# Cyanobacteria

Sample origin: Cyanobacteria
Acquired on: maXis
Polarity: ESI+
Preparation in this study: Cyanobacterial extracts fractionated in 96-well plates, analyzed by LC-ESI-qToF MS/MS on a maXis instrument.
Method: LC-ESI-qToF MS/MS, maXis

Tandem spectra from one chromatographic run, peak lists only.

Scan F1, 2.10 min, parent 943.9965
Less abundant (5 to 20%): [499.0889 668.7294 711.7691 724.5484 762.1063 773.5775 784.8556 839.8209 878.0541]
Abundant (over 20%): [943.9894]

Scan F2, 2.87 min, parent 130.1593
Less abundant (5 to 20%): [90.9930 98.9613 99.0335 100.9571 109.0149 110.0016 117.0029 118.0046 118.9658]
Abundant (over 20%): [130.1580]

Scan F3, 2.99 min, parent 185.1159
Less abundant (5 to 20%): [97.9672 122.1519 123.9933 136.9126 139.0353 158.9591 159.9654 181.0611]
Abundant (over 20%): [127.0947 185.1153]

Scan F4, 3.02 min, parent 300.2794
Less abundant (5 to 20%): [138.1402 140.1433 152.1170 164.9678 209.1544 216.0669 220.0964 263.7305 271.8992]
Abundant (over 20%): [300.2767]

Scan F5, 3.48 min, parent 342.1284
Low abundance (up to 5%): [203.1820 230.1626 243.1569 251.1119 280.1218 301.0282 340.2568]
Less abundant (5 to 20%): [278.1283 279.1357]
Abundant (over 20%): [342.1273]

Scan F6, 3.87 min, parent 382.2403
Low abundance (up to 5%): [156.9763 211.0875 225.9429 227.1471 268.1221 311.0801 316.8460]
Less abundant (5 to 20%): [266.0988 318.2412]
Abundant (over 20%): [382.2381]

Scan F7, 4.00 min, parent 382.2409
Low abundance (up to 5%): [148.0740 176.1016 260.1953 276.1978 288.2302 304.2215 319.2415 367.2162]
Less abundant (5 to 20%): [318.2394]
Abundant (over 20%): [382.2398]

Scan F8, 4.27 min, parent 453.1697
Low abundance (up to 5%): [120.8816 296.9264 299.8866 302.3249 341.2379 355.3693 374.2147 392.1505 450.2363]
Abundant (over 20%): [453.1668]

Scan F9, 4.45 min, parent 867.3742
Low abundance (up to 5%): [456.1704]
Less abundant (5 to 20%): [455.1670]
Abundant (over 20%): [453.1680 454.1700]

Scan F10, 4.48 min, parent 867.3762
Low abundance (up to 5%): [453.9028]
Less abundant (5 to 20%): [455.1681 456.1672]
Abundant (over 20%): [453.1664 454.1684]

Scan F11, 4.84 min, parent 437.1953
Less abundant (5 to 20%): [133.9873 262.1499 276.1234 284.8732 326.8797 356.2180 370.9265 415.0799 435.0621]
Abundant (over 20%): [437.1927]

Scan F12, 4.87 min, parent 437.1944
Less abundant (5 to 20%): [198.0685 215.0504 262.0176 324.9393 357.1688 375.9763 400.8415 408.8224 415.2094]
Abundant (over 20%): [437.1956]

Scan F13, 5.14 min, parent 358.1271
Abundant (over 20%): [164.9271 195.0612 220.9332 247.1290 266.1237 279.1965 280.1995 328.2675 329.2623 355.2818]

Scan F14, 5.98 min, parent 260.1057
Less abundant (5 to 20%): [107.9693 165.1751 179.9675 190.1714 219.0965 229.9636 238.1111 258.0347 258.3226]
Abundant (over 20%): [258.2796]

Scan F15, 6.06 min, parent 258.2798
Less abundant (5 to 20%): [113.0688 133.1022 160.9891 189.1682 207.1764 228.0661 256.2284 256.2627 256.2993]
Abundant (over 20%): [258.2772]

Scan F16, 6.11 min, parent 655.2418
Low abundance (up to 5%): [524.2117 551.2261]
Less abundant (5 to 20%): [479.2488 523.2007 535.2230 553.1992 568.2314 569.2262 611.2520]
Abundant (over 20%): [655.2383]

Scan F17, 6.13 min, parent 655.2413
Less abundant (5 to 20%): [507.2169 523.1956 534.2247 539.2389 540.2292 551.2277 568.2291 569.2324 596.2271]
Abundant (over 20%): [655.2391]

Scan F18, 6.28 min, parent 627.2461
Less abundant (5 to 20%): [495.2001 504.1707 521.2165 539.1877 549.2174 567.2184 568.2388 625.2435 625.3854]
Abundant (over 20%): [627.2486]

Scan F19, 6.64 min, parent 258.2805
Less abundant (5 to 20%): [118.9745 177.8273 178.9887 185.9437 189.1643 190.1673 207.1762 240.2686 256.2984]
Abundant (over 20%): [258.2802]

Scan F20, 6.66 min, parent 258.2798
Less abundant (5 to 20%): [105.0717 109.0668 133.1003 137.0943 166.1305 206.9555 207.1789 256.2638]
Abundant (over 20%): [256.2981 258.2780]

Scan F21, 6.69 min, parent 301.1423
Less abundant (5 to 20%): [148.1154 157.1159 171.0063 221.9368 257.9800 259.1161 277.3081 280.8958 284.9128]
Abundant (over 20%): [301.1417]

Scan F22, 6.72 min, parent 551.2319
Less abundant (5 to 20%): [333.8866 435.2609 463.2245 464.2087 479.2427 492.2225 493.3073 508.2451 509.2192]
Abundant (over 20%): [551.2253]

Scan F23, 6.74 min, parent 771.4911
Less abundant (5 to 20%): [149.1397 226.9496 263.1304 280.1263 285.1150 430.9123 548.9825 617.3909 732.3914]
Abundant (over 20%): [771.4863]

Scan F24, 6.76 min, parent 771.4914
Less abundant (5 to 20%): [226.9503 227.9610 362.9242 404.3598 482.8474 581.3234 599.2678 634.9060 698.2935]
Abundant (over 20%): [771.4832]

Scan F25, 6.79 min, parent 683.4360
Low abundance (up to 5%): [132.9915 218.9231 443.2741 506.2774 653.9324]
Less abundant (5 to 20%): [105.0717 253.8382 407.0616 641.7846]
Abundant (over 20%): [683.4346]

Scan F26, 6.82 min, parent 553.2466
Low abundance (up to 5%): [465.1914 524.2047 526.2693 526.9885 527.3204]
Less abundant (5 to 20%): [481.2437 525.2469 551.2326]
Abundant (over 20%): [551.3537 553.2450]

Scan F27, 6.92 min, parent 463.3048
Low abundance (up to 5%): [112.0510 127.0347 255.2321 351.1831 420.1513 438.2141 456.1849]
Less abundant (5 to 20%): [188.1075 291.1315]
Abundant (over 20%): [463.3031]

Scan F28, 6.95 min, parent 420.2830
Abundant (over 20%): [155.0869 160.0005 302.9166 310.0593 333.1776 337.9646 350.8622 351.2020 417.3774 420.2778]

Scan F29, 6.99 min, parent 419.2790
Low abundance (up to 5%): [127.0461 140.0630 239.0829 256.0598 293.1287 299.8972 340.1862 351.1780 382.2350]
Abundant (over 20%): [419.2778]

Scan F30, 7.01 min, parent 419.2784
Low abundance (up to 5%): [149.0286 273.1713 293.1363 309.9967 329.9418 352.8974 372.3114 372.9377 411.4949]
Abundant (over 20%): [419.2773]

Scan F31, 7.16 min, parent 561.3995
Low abundance (up to 5%): [187.0852 246.0818 288.9451 366.2033 425.9231 443.1482 559.2612]
Less abundant (5 to 20%): [288.9160 534.6990]
Abundant (over 20%): [561.3970]

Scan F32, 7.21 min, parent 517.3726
Low abundance (up to 5%): [288.9217 317.0235 366.9353 489.4693]
Less abundant (5 to 20%): [177.1273 226.9512 460.4503 513.9328 515.3550]
Abundant (over 20%): [517.3690]

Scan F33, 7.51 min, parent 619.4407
Low abundance (up to 5%): [234.0776 273.1877 278.2540 288.9184 305.1762 315.0845 418.2730 454.9236 617.2474]
Abundant (over 20%): [619.4385]

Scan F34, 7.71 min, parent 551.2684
Less abundant (5 to 20%): [158.9655 461.2320 463.2122 523.2653 533.2372 533.2665 548.3331 548.5868 549.2617]
Abundant (over 20%): [551.2651]

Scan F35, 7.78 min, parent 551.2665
Low abundance (up to 5%): [429.7809 450.2379 463.2117 549.2637]
Less abundant (5 to 20%): [377.1543 461.2229 462.2307 505.2586 548.5627]
Abundant (over 20%): [551.2639]

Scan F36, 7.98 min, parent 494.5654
Less abundant (5 to 20%): [124.1132 200.9557 210.1145 226.9553 228.0242 460.7911 468.7731 491.2744 491.4265]
Abundant (over 20%): [494.5648]

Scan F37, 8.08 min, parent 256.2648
Low abundance (up to 5%): [102.0862 133.0971 147.1218 152.9825 167.9519 178.9890 188.0913 197.9173 239.0489]
Abundant (over 20%): [256.2635]

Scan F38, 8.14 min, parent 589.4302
Less abundant (5 to 20%): [198.9856 262.2562 263.2531 313.3453 332.2361 344.2434 461.2367 574.5117 575.5019]
Abundant (over 20%): [589.4315]

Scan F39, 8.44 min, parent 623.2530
Low abundance (up to 5%): [478.2310 492.2147 519.2408 550.2035 563.2214]
Less abundant (5 to 20%): [477.2324 491.2069 536.2435 537.2468]
Abundant (over 20%): [623.2495]

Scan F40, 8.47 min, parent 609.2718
Less abundant (5 to 20%): [475.2186 487.2137 515.2407 543.7302 547.2315 548.2446 592.4382 607.3965]
Abundant (over 20%): [607.2548 609.2708]

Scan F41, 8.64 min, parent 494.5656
Low abundance (up to 5%): [179.1353 397.2748 436.7860 477.8524 491.9113 492.5825]
Less abundant (5 to 20%): [264.2742 288.9258 378.8625]
Abundant (over 20%): [494.5645]

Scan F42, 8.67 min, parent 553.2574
Low abundance (up to 5%): [536.4940]
Less abundant (5 to 20%): [181.1014 264.2689 327.1999 427.4816 503.5138 532.5121 550.5151 551.4977]
Abundant (over 20%): [553.2545]

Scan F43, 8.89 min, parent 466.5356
Low abundance (up to 5%): [188.0858 209.0800 242.2796 288.9301 383.1770 397.2593 425.2296 426.2234 452.6892]
Abundant (over 20%): [466.5345]

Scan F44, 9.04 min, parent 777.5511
Low abundance (up to 5%): [109.1064 235.1323 241.0686 243.1217 498.3125 521.3040 523.3139 576.5106]
Less abundant (5 to 20%): [497.3065]
Abundant (over 20%): [777.5466]

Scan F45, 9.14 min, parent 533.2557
Low abundance (up to 5%): [226.9522 445.2312 473.2406 475.2438 491.2273 531.2785]
Less abundant (5 to 20%): [435.2411 461.2637 474.2380]
Abundant (over 20%): [533.2537]

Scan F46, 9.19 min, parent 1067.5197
Low abundance (up to 5%): [226.9534 401.2957 523.2328 534.0165 601.1934]
Less abundant (5 to 20%): [537.2758]
Abundant (over 20%): [533.2542 534.2599 535.2673 536.2710]

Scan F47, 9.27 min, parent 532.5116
Abundant (over 20%): [420.2345 435.2565 436.2596 447.2164 460.2298 461.2292 463.2888 505.2610 507.2757 529.3754]

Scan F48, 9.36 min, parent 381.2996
Low abundance (up to 5%): [44.9283 174.9357 239.2356 257.2682 338.3642 364.2868 379.2429]
Less abundant (5 to 20%): [109.1025 127.1124]
Abundant (over 20%): [381.2979]

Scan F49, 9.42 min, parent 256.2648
Less abundant (5 to 20%): [149.1082 169.9829 178.9866 189.1657 231.0457 233.8982 239.2581 254.2542]
Abundant (over 20%): [256.2637]

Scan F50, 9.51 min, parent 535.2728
Less abundant (5 to 20%): [167.1094 226.9519 434.2489 435.2585 436.2456 505.2523 507.2711 507.2815]
Abundant (over 20%): [533.2579 535.2682]

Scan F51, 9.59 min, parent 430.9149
Less abundant (5 to 20%): [90.9815 277.1822 290.1371 317.1790 397.7394 398.7318 418.8506 419.2784 428.3070]
Abundant (over 20%): [226.9526]

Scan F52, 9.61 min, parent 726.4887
Less abundant (5 to 20%): [226.9518 578.4251 590.5099 591.5067 637.4739 658.4439 709.4496 723.6068 724.6266]
Abundant (over 20%): [726.4870]

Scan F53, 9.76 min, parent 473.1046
Low abundance (up to 5%): [173.1216 396.1693 414.7799 438.7938 471.2767]
Less abundant (5 to 20%): [116.0511 172.1167 288.0371]
Abundant (over 20%): [471.1039 473.1047]

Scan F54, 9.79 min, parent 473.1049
Low abundance (up to 5%): [128.1422 268.0302 471.3667 471.4645]
Less abundant (5 to 20%): [116.0528 172.1159 288.0344 471.3219]
Abundant (over 20%): [471.1060 473.1037]

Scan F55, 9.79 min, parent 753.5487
Less abundant (5 to 20%): [201.1083 226.9491 242.9205 283.2231 364.2757 379.9196 670.4196 710.3941 711.3781]
Abundant (over 20%): [753.5483]

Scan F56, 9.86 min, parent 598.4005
Low abundance (up to 5%): [265.2474 283.2810 431.9196 582.5389 592.2368 595.4351 595.9297]
Less abundant (5 to 20%): [430.9052 596.4368]
Abundant (over 20%): [598.3975]

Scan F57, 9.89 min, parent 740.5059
Low abundance (up to 5%): [171.0370 564.4619 592.4502 633.4757 649.4702]
Less abundant (5 to 20%): [226.9502 651.4888 652.4953 705.4712]
Abundant (over 20%): [740.5005]

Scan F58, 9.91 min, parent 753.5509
Low abundance (up to 5%): [109.1001 158.9626 201.1023 354.2691 402.2884 414.8646 710.3835 712.3953 751.5291]
Abundant (over 20%): [753.5480]

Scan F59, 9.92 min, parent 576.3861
Less abundant (5 to 20%): [226.9523 232.1387 482.7552 565.3823 573.4055 573.4478 574.4091 574.4813]
Abundant (over 20%): [574.2884 576.3848]

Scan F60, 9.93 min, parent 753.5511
Low abundance (up to 5%): [363.9182 423.2704 441.2764 709.3937 711.3749 734.6444 750.6296 750.8684 751.5327]
Abundant (over 20%): [753.5480]

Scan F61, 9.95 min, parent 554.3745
Less abundant (5 to 20%): [164.9962 219.1500 255.2895 265.2686 266.2820 298.9190 310.3051 538.5231 552.5065]
Abundant (over 20%): [554.3710]

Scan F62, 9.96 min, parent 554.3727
Less abundant (5 to 20%): [266.2896 284.2922 385.3736 412.9092 496.7839 539.5197 543.8784 550.6332 551.3538]
Abundant (over 20%): [554.3710]

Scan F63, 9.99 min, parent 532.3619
Less abundant (5 to 20%): [158.9678 341.2038 447.2264 465.2505 466.9607 496.2963 516.5398 521.3841 524.8416]
Abundant (over 20%): [532.3582]

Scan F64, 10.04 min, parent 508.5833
Less abundant (5 to 20%): [150.0258 232.1360 302.1867 374.8968 397.2437 412.4808 441.2990 490.8180 505.3513]
Abundant (over 20%): [508.5796]

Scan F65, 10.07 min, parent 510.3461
Less abundant (5 to 20%): [116.0533 142.9418 180.1706 226.9675 471.7953 492.4682 499.3716 499.8407]
Abundant (over 20%): [508.5818 510.3455]

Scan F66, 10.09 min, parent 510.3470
Less abundant (5 to 20%): [282.3192 306.9034 307.1580 371.1873 373.2493 441.8761 465.3665 500.3394]
Abundant (over 20%): [508.5797 510.3426]

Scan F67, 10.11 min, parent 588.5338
Less abundant (5 to 20%): [149.9574 208.2031 264.2647 334.2542 438.4643 439.9910 453.7315 554.3769 572.5558]
Abundant (over 20%): [588.5326]

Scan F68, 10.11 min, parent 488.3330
Less abundant (5 to 20%): [320.2992 351.2094 351.6796 422.8942 437.2399 464.7953 477.8658 485.3634 486.3552]
Abundant (over 20%): [488.3313]

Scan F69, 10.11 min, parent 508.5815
Low abundance (up to 5%): [372.1655]
Less abundant (5 to 20%): [238.9135 256.2938 269.3230 270.3234 336.7550 351.2094 485.9442 489.8084]
Abundant (over 20%): [508.5824]

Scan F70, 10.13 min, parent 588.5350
Low abundance (up to 5%): [315.2648 353.2550 363.9449 388.8473 554.3606 554.8834 570.4720 574.5609 585.5087]
Abundant (over 20%): [588.5329]

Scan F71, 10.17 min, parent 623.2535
Less abundant (5 to 20%): [501.2259 550.2376 564.2269]
Abundant (over 20%): [536.2433 537.2474 563.2281 620.4108 621.4143 621.5229 623.2471]

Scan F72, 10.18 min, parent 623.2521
Less abundant (5 to 20%): [519.2375 537.2416 563.2339 614.2419 614.7418 620.4017 620.9053 621.4153]
Abundant (over 20%): [536.2421 623.2499]

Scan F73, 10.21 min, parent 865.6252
Less abundant (5 to 20%): [226.9500 336.8427 509.5429 527.5486 616.7479 681.1387 795.6110 798.7868 861.5248]
Abundant (over 20%): [865.6201]

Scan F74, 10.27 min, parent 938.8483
Less abundant (5 to 20%): [226.9510 249.1637 351.8847 362.9278 468.5392 524.2986 934.8041 938.8553]
Abundant (over 20%): [466.5354 467.5379]

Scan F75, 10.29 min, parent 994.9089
Less abundant (5 to 20%): [158.9776 226.9544 411.1956 498.9193 524.6024 524.8225 670.6395 994.9179]
Abundant (over 20%): [522.5954 523.5989]

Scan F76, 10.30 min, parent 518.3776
Abundant (over 20%): [124.9659 270.3180 305.1280 361.1897 417.2607 451.3790 473.3189 474.3243 497.3468 498.9282]

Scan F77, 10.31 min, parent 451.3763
Less abundant (5 to 20%): [178.9890 228.2341 284.8428 309.7024 312.8944 338.8354 381.3053 381.9118 382.1725]
Abundant (over 20%): [451.3765]

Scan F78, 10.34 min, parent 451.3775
Low abundance (up to 5%): [171.1967 227.9520 228.2315 350.2701 381.2898 383.0017 385.8386 406.8088 413.2803]
Abundant (over 20%): [451.3751]

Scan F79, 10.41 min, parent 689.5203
Less abundant (5 to 20%): [187.1153 226.9540 362.9354 421.8503 607.4660 615.1179 619.4495 685.4363 687.8820]
Abundant (over 20%): [689.5174]

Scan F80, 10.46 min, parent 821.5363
Less abundant (5 to 20%): [170.1360 259.0847 536.9896 565.3403 675.4582 751.5287 775.5359]
Abundant (over 20%): [753.5507 754.5502 755.5615]

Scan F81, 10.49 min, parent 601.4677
Less abundant (5 to 20%): [122.0992 129.0504 184.8977 263.0561 296.9403 362.9286 404.1038 599.4042 599.8613]
Abundant (over 20%): [601.4638]

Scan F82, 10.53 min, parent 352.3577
Less abundant (5 to 20%): [100.0754 158.1411 158.9656 172.1228 251.1160 309.1709 314.1909 350.0117 350.1949]
Abundant (over 20%): [352.3589]

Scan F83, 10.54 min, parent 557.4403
Less abundant (5 to 20%): [269.8563 331.7199 334.2768 396.8597 463.4201 525.3397 554.8817 555.1798 555.3616]
Abundant (over 20%): [557.4378]

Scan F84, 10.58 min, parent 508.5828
Low abundance (up to 5%): [421.7894 446.3178 483.7753]
Less abundant (5 to 20%): [187.0447 256.2637 258.2716 284.3326 299.0156 306.8895]
Abundant (over 20%): [508.5818]

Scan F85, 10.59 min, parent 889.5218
Less abundant (5 to 20%): [281.0566 466.5294 497.3127 821.5859 886.6212]
Abundant (over 20%): [498.3193 753.5449 754.5565 843.5171 844.5286]

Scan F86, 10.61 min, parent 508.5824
Low abundance (up to 5%): [158.9623 183.0702 254.1589 365.1955 397.3510 464.5342 467.0384 504.8238]
Less abundant (5 to 20%): [270.3129]
Abundant (over 20%): [508.5810]

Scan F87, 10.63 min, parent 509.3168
Low abundance (up to 5%): [296.7762 346.7930 378.7764 411.0436 438.8237 507.3521 507.5663]
Less abundant (5 to 20%): [256.2973 507.2998]
Abundant (over 20%): [509.3171]

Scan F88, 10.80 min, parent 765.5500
Less abundant (5 to 20%): [158.9636 762.6850 763.5239]
Abundant (over 20%): [226.9534 362.9291 430.9182 498.9056 522.5988 566.8825 765.5458]

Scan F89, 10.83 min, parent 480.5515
Low abundance (up to 5%): [175.9535 242.9237 284.8400 305.1873 341.2043 346.2706 398.2088 441.2928 478.5420]
Abundant (over 20%): [480.5493]

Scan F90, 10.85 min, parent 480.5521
Low abundance (up to 5%): [142.1682 226.9512 242.2848 286.9934 308.3276 344.8813 359.9390 401.9503 478.5404]
Abundant (over 20%): [480.5514]

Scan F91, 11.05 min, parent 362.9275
Less abundant (5 to 20%): [119.0874 328.7784 335.1752 360.2429 360.3183 361.1970 361.2241 361.3289]
Abundant (over 20%): [158.9654 226.9525]

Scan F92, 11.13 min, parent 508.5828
Low abundance (up to 5%): [49.9548 256.2696 278.2205 372.1669 419.8208 464.5332 505.4132 505.5519]
Less abundant (5 to 20%): [506.5345]
Abundant (over 20%): [508.5804]

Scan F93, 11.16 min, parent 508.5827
Low abundance (up to 5%): [166.0896 213.0238 255.2767 446.3763 470.0363]
Less abundant (5 to 20%): [256.2982 270.3159 284.3324 506.5662]
Abundant (over 20%): [508.5806]

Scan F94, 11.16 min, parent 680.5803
Less abundant (5 to 20%): [146.1241 158.9652 226.9512 284.8159 556.5627 677.4425 677.4881 678.4482 678.5840]
Abundant (over 20%): [680.5787]

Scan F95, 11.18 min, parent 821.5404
Less abundant (5 to 20%): [226.9546 301.2170 621.4198 755.0930 755.5518 756.5491 819.5254 821.5381]
Abundant (over 20%): [753.5491 754.5499]

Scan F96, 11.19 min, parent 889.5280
Less abundant (5 to 20%): [226.9545 537.3009 646.1034 755.5610 757.3945 843.5079 886.5977 886.6798]
Abundant (over 20%): [753.5469 754.5512]

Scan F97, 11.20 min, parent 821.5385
Low abundance (up to 5%): [226.9494 775.5106 818.5186 819.5079 821.5285]
Less abundant (5 to 20%): [755.5535 756.5653 817.5105]
Abundant (over 20%): [753.5486 754.5563]

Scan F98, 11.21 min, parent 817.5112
Low abundance (up to 5%): [490.3074 732.5814 814.6440]
Less abundant (5 to 20%): [226.9493 511.2770 522.6107 537.3133 817.5139]
Abundant (over 20%): [753.5497 754.5521]

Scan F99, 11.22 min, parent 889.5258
Less abundant (5 to 20%): [226.9493 380.1954 420.8831 498.3388 522.6152 607.2939 755.5503 887.5975]
Abundant (over 20%): [753.5483 754.5540]

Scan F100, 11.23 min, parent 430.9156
Low abundance (up to 5%): [146.1159 149.0231 164.8174 294.9606]
Less abundant (5 to 20%): [103.9447 158.9654 294.9305 428.3026 429.3192]
Abundant (over 20%): [226.9522]
